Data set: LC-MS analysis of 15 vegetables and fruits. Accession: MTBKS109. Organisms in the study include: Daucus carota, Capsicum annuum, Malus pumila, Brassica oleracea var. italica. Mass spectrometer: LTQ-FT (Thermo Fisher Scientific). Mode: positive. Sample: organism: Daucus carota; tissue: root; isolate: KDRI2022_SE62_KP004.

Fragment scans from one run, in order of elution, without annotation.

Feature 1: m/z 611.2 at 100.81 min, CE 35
**SMALL, 0-10%** 221.0, 222.1, 281.1, 282.1, 284.9, 285.8, 371.0, 372.0, 489.9, 577.9, 592.4, 593.6
**LARGE, 10-100%** 267.0, 268.0, 355.0, 356.0

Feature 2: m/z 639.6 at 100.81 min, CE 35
**SMALL, 0-10%** 187.0, 203.1, 205.0, 219.0, 224.5, 229.0, 249.3, 311.2, 312.4, 329.1, 331.4, 335.5, 341.3, 343.6, 345.1, 387.2, 430.0, 509.5, 549.4, 554.7, 563.4, 565.3, 569.2, 590.3, 593.2, 594.2, 597.3, 622.4, 639.6
**LARGE, 10-100%** 369.3, 371.3, 389.1, 406.7, 611.5, 620.8, 621.5

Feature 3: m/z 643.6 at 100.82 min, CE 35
**SMALL, 0-10%** 280.6, 327.1, 372.8, 390.0, 405.1, 423.7, 480.7, 517.2, 520.8, 560.4, 590.5, 595.4, 599.4, 609.7, 641.9
**LARGE, 10-100%** 265.1, 267.2, 281.2, 308.2, 309.4, 335.4, 336.4, 337.4, 355.2, 371.2, 377.0, 429.2, 446.7, 459.3, 491.7, 509.3, 577.0, 584.3, 609.0, 626.5, 627.4

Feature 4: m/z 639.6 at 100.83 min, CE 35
**SMALL, 0-10%** 187.0, 189.1, 247.3, 249.3, 283.4, 291.1, 305.1, 383.3, 387.3, 388.1, 537.2, 551.1, 552.8, 573.4, 580.5, 591.3, 598.4, 604.1, 605.4
**LARGE, 10-100%** 282.3, 333.5, 335.4, 369.3, 370.3, 371.3, 372.3, 389.3, 390.3, 406.7, 407.7, 594.6, 611.4, 612.6, 621.4, 622.4, 623.5

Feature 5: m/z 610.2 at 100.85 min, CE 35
**SMALL, 0-10%** 221.1, 222.1, 223.1, 251.0, 253.0, 281.0, 282.1, 286.8, 305.4, 371.0, 372.1, 373.0, 417.0, 578.7, 593.3, 594.3, 594.9
**LARGE, 10-100%** 267.0, 268.0, 269.0, 283.1, 355.1, 356.1, 357.0

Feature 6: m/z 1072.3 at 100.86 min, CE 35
**LARGE, 10-100%** 404.2, 431.4, 453.2, 475.4, 489.5, 501.2, 539.4, 571.9, 623.4, 639.6, 676.4, 685.5, 686.2, 736.9, 789.3, 804.5, 817.4, 839.5, 841.4, 856.4, 871.9, 875.4, 885.2, 926.9, 940.5, 942.0, 966.7, 977.7, 984.4, 997.4, 998.5, 1015.6, 1027.3, 1054.1, 1054.8, 1055.5

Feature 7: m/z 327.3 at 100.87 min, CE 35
**SMALL, 0-10%** 94.9, 130.9, 141.8, 155.1, 228.0, 249.2, 250.1, 292.4, 297.1, 300.3, 311.3
**LARGE, 10-100%** 282.2, 310.3

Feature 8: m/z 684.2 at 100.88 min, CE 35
**SMALL, 0-10%** 206.8, 221.0, 266.9, 280.8, 295.0, 325.1, 358.9, 373.4, 391.0, 488.9, 642.9, 665.5, 666.4, 667.1
**LARGE, 10-100%** 341.0, 355.0, 429.0, 625.4

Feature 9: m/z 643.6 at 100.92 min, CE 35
**SMALL, 0-10%** 269.1, 283.2, 308.2, 333.3, 337.6, 457.5, 562.1, 569.4, 583.6, 585.6, 607.3
**LARGE, 10-100%** 335.3, 336.4, 625.5

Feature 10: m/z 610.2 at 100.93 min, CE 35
**SMALL, 0-10%** 220.9, 222.0, 223.1, 251.0, 265.0, 281.1, 282.1, 285.0, 287.0, 305.4, 370.9, 372.0, 373.0, 417.1, 491.1, 578.4, 579.0, 593.5, 594.6
**LARGE, 10-100%** 267.0, 268.1, 269.1, 283.1, 355.0, 356.1, 357.0

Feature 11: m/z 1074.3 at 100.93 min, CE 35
**SMALL, 0-10%** 402.3, 641.6, 803.2
**LARGE, 10-100%** 362.9, 375.5, 395.8, 409.4, 436.5, 457.2, 488.9, 489.7, 512.6, 593.7, 595.6, 596.5, 681.5, 725.5, 730.4, 740.7, 799.5, 819.4, 857.4, 884.7, 886.1, 901.6, 943.9, 968.4, 999.4, 1004.2, 1011.0, 1020.8, 1043.5, 1055.6, 1056.5, 1074.2

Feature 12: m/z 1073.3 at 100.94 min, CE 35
**SMALL, 0-10%** 624.4, 840.1
**LARGE, 10-100%** 452.4, 525.3, 552.2, 719.4, 728.5, 745.2, 786.9, 790.0, 796.6, 811.1, 818.6, 845.8, 864.5, 882.7, 916.4, 959.4, 982.5, 996.0, 1016.3, 1041.5, 1045.5, 1054.9, 1057.0

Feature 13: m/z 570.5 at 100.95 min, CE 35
**SMALL, 0-10%** 177.1, 221.1, 265.1, 327.3, 521.2, 534.7, 551.8, 552.5
**LARGE, 10-100%** 371.1, 553.2

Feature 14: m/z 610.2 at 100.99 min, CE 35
**SMALL, 0-10%** 221.0, 281.1, 284.9, 371.0, 415.1, 576.8, 591.3, 592.6
**LARGE, 10-100%** 267.1, 355.1

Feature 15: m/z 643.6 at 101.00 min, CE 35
**SMALL, 0-10%** 308.4, 309.4, 325.3, 333.3, 337.5, 354.8, 393.1, 451.0, 467.5, 497.2, 536.6, 576.0, 581.3, 584.2, 585.3, 597.5, 607.5, 625.0, 626.7, 643.9
**LARGE, 10-100%** 335.3, 336.4, 625.6

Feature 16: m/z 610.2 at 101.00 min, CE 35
**SMALL, 0-10%** 221.1, 223.1, 250.9, 282.1, 283.1, 305.3, 370.9, 372.1, 373.0, 417.1, 491.1, 578.9, 593.5, 594.7
**LARGE, 10-100%** 267.0, 268.0, 269.1, 281.1, 355.0, 356.0, 357.1

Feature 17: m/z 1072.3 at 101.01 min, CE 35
**LARGE, 10-100%** 417.5, 419.6, 457.4, 512.0, 551.4, 584.4, 585.7, 617.1, 654.6, 681.5, 722.4, 727.6, 749.6, 754.7, 756.6, 779.6, 791.6, 817.1, 900.7, 940.3, 943.9, 971.5, 973.0, 984.9, 994.7, 998.7, 1013.6, 1027.7, 1037.6, 1040.1, 1054.5, 1056.6

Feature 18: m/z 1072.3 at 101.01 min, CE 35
**SMALL, 0-10%** 678.7, 791.9
**LARGE, 10-100%** 298.9, 544.5, 583.3, 631.6, 647.6, 660.7, 669.2, 759.8, 780.8, 841.7, 857.8, 881.4, 884.9, 887.8, 944.0, 956.7, 970.8, 1006.6, 1027.7, 1037.7, 1038.5

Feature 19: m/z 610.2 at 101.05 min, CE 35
**SMALL, 0-10%** 221.1, 281.1, 285.0, 371.0, 415.0, 576.8, 591.4
**LARGE, 10-100%** 267.0, 355.0

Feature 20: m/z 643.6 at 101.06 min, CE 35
**SMALL, 0-10%** 213.1, 333.4, 381.4, 452.7, 459.6, 473.0, 511.2, 513.2, 517.5, 555.6, 585.5, 586.4, 597.7, 607.1, 626.6
**LARGE, 10-100%** 308.3, 335.4, 336.4, 625.5

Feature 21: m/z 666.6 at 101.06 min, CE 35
**LARGE, 10-100%** 279.1, 309.4, 311.4, 337.3, 339.2, 365.2, 380.3, 406.7, 409.4, 413.1, 428.9, 431.3, 434.8, 459.2, 461.2, 465.3, 475.5, 477.4, 491.9, 499.4, 586.0, 593.6, 596.9, 603.4, 607.2, 609.2, 621.4, 623.8, 626.0, 631.4, 632.2, 635.5, 636.4, 649.0, 649.7, 650.5

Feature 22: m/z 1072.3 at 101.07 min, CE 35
**LARGE, 10-100%** 305.6, 355.2, 358.9, 457.4, 475.4, 483.4, 509.1, 572.0, 588.3, 645.8, 653.3, 664.3, 683.4, 719.7, 724.4, 773.9, 803.2, 805.3, 811.4, 816.7, 817.7, 827.6, 841.8, 857.5, 868.9, 913.7, 941.5, 970.8, 1011.7, 1013.0, 1015.1, 1044.4, 1053.8

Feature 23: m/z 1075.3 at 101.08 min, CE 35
**LARGE, 10-100%** 322.1, 339.1, 389.6, 412.9, 432.2, 513.5, 518.6, 552.3, 575.4, 584.6, 693.2, 706.6, 729.6, 772.6, 776.6, 787.7, 801.4, 807.5, 821.8, 835.4, 846.7, 896.1, 915.2, 926.4, 968.8, 972.3, 1007.7, 1010.0, 1014.6, 1016.8, 1025.6, 1031.0, 1032.0, 1039.3, 1056.4, 1058.7

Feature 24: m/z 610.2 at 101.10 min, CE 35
**SMALL, 0-10%** 221.0, 284.9, 371.0, 576.9, 591.4
**LARGE, 10-100%** 267.0, 281.1, 355.1

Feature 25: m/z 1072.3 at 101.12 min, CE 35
**LARGE, 10-100%** 340.8, 373.6, 419.4, 505.0, 569.0, 579.2, 592.1, 593.1, 607.3, 621.3, 641.5, 693.4, 759.6, 770.4, 797.4, 815.6, 828.7, 844.4, 850.2, 860.7, 901.5, 916.2, 925.6, 939.5, 955.7, 967.8, 984.1, 996.0, 1017.2, 1025.8, 1026.7, 1029.0, 1033.7, 1036.2, 1053.7, 1054.4

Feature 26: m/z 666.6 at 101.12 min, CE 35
**SMALL, 0-10%** 211.1, 279.3, 282.1, 310.4, 313.4, 316.9, 333.2, 334.3, 339.3, 361.4, 389.2, 398.7, 429.1, 434.4, 451.4, 461.5, 463.4, 466.0, 485.5, 494.5, 547.4, 598.2, 605.3
**LARGE, 10-100%** 283.3, 311.4, 418.8, 500.8, 523.4, 579.4, 619.8, 622.8, 633.0, 640.9, 649.3, 650.5, 651.4

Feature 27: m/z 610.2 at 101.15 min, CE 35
**SMALL, 0-10%** 221.0, 222.0, 251.0, 282.0, 284.9, 285.9, 371.0, 372.1, 416.1, 490.1, 577.9, 593.4
**LARGE, 10-100%** 267.0, 268.1, 281.0, 355.1, 356.1

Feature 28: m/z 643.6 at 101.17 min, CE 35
**SMALL, 0-10%** 287.2, 312.3, 321.1, 323.3, 347.0, 363.0, 367.1, 371.2, 375.5, 415.4, 464.9, 482.5, 487.4, 528.6, 546.4, 552.3, 580.5, 589.9, 591.3, 595.0, 598.0, 612.9, 617.1, 627.9, 643.8
**LARGE, 10-100%** 308.4, 309.2, 333.2, 334.7, 335.4, 336.5, 337.4, 585.4, 609.1, 626.2, 627.2

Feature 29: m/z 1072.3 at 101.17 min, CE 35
**SMALL, 0-10%** 563.3, 578.3, 1009.7
**LARGE, 10-100%** 383.0, 421.1, 540.9, 592.7, 634.6, 673.7, 753.9, 766.3, 771.7, 781.7, 783.7, 803.3, 816.7, 825.8, 869.4, 878.7, 884.8, 941.7, 957.6, 969.9, 981.9, 983.6, 1011.6, 1019.1, 1041.3, 1043.3, 1053.7, 1054.6, 1055.5, 1072.0

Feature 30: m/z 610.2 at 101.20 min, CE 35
**SMALL, 0-10%** 221.1, 222.1, 282.0, 284.9, 370.8, 372.0, 576.9, 577.9, 592.3, 593.2, 593.9
**LARGE, 10-100%** 267.0, 268.0, 281.0, 355.0, 356.0

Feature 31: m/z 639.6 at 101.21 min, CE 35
**SMALL, 0-10%** 187.0, 191.0, 203.2, 232.9, 249.2, 281.2, 325.3, 335.3, 345.2, 373.2, 387.0, 387.8, 429.8, 451.4, 491.4, 549.2, 551.4, 569.2, 579.5, 603.6, 605.0
**LARGE, 10-100%** 369.2, 371.3, 389.3, 406.9, 611.5, 621.4

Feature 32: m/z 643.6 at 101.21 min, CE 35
**SMALL, 0-10%** 237.3, 265.1, 267.3, 275.0, 293.0, 296.6, 307.2, 309.5, 326.9, 337.5, 349.5, 375.0, 405.4, 423.8, 437.2, 475.2, 483.5, 519.3, 523.1, 544.4, 563.1, 581.2, 584.6, 595.1, 598.4, 608.2, 610.4, 613.3, 615.3, 624.8, 627.3, 643.7
**LARGE, 10-100%** 335.4, 336.5, 591.1, 626.4

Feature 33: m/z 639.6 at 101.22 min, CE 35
**SMALL, 0-10%** 187.0, 265.1, 299.3, 327.3, 335.6, 369.3, 387.1, 388.5, 420.3, 423.8, 430.4, 525.3, 559.5, 567.1, 580.2, 587.4, 604.2, 605.4, 620.9
**LARGE, 10-100%** 282.3, 283.3, 333.4, 370.1, 371.4, 372.2, 389.3, 390.2, 406.5, 407.2, 408.1, 594.5, 611.5, 612.6, 621.6, 622.5, 623.4

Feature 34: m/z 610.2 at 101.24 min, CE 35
**SMALL, 0-10%** 221.0, 222.0, 284.9, 370.9, 372.0, 416.1, 577.9, 592.3, 593.5
**LARGE, 10-100%** 267.0, 268.0, 281.0, 282.1, 355.1, 356.0

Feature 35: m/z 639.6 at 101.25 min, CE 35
**SMALL, 0-10%** 187.1, 190.9, 201.1, 204.9, 221.2, 249.2, 283.2, 295.2, 311.3, 327.0, 335.4, 354.4, 365.4, 373.2, 381.3, 385.3, 391.1, 410.0, 429.8, 454.9, 565.3, 579.7, 581.7, 593.4, 595.3, 605.1, 607.5, 622.5, 639.7
**LARGE, 10-100%** 369.2, 371.3, 387.1, 389.2, 406.8, 611.6, 621.4

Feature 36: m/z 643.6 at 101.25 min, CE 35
**SMALL, 0-10%** 215.2, 235.1, 239.3, 279.2, 294.1, 302.7, 307.4, 309.5, 310.3, 311.1, 314.5, 323.4, 345.1, 371.5, 393.3, 419.3, 448.6, 463.2, 470.2, 474.4, 513.1, 539.5, 557.7, 567.3, 582.3, 595.3
**LARGE, 10-100%** 222.6, 308.4, 335.4, 336.4, 337.4, 531.3, 608.7, 625.8, 626.5, 627.4

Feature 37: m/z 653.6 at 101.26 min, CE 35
**SMALL, 0-10%** 191.1, 204.9, 219.0, 233.0, 296.2, 299.2, 309.2, 323.1, 327.4, 333.2, 350.9, 359.0, 371.3, 381.0, 453.5, 471.5, 491.0, 558.6, 565.3, 579.3, 593.3, 599.6, 607.2, 617.1
**LARGE, 10-100%** 201.1, 215.1, 341.1, 355.2, 369.2, 383.3, 389.2, 401.1, 407.1, 439.5, 634.9, 635.6

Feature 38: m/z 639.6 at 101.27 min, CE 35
**SMALL, 0-10%** 221.6, 264.7, 265.4, 308.6, 311.4, 312.2, 331.7, 355.6, 370.4, 373.3, 377.1, 388.2, 519.2, 537.5, 573.5, 591.1, 596.3, 604.4
**LARGE, 10-100%** 282.3, 333.4, 335.5, 369.4, 371.1, 372.3, 384.3, 387.2, 389.2, 390.2, 406.8, 408.0, 577.0, 594.6, 611.5, 612.5, 621.5, 622.5

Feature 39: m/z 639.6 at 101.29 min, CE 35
**SMALL, 0-10%** 200.9, 205.0, 215.0, 219.2, 249.1, 309.2, 311.2, 333.4, 335.0, 373.2, 387.3, 391.2, 405.3, 429.9, 443.2, 449.2, 453.2, 467.3, 491.1, 501.0, 525.6, 551.3, 567.5, 571.0, 575.0, 579.2, 581.2, 585.7, 603.6, 622.3
**LARGE, 10-100%** 369.4, 371.2, 389.2, 406.9, 611.4, 621.4

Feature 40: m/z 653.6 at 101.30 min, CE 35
**SMALL, 0-10%** 190.9, 215.1, 272.1, 301.2, 317.2, 327.4, 331.6, 347.4, 351.1, 355.3, 379.6, 382.7, 401.1, 425.5, 431.3, 439.2, 443.4, 461.5, 471.3, 481.4, 521.3, 551.0, 617.7, 653.8
**LARGE, 10-100%** 201.1, 265.3, 323.3, 333.1, 369.3, 371.1, 373.2, 383.3, 389.3, 407.1, 634.8, 635.7
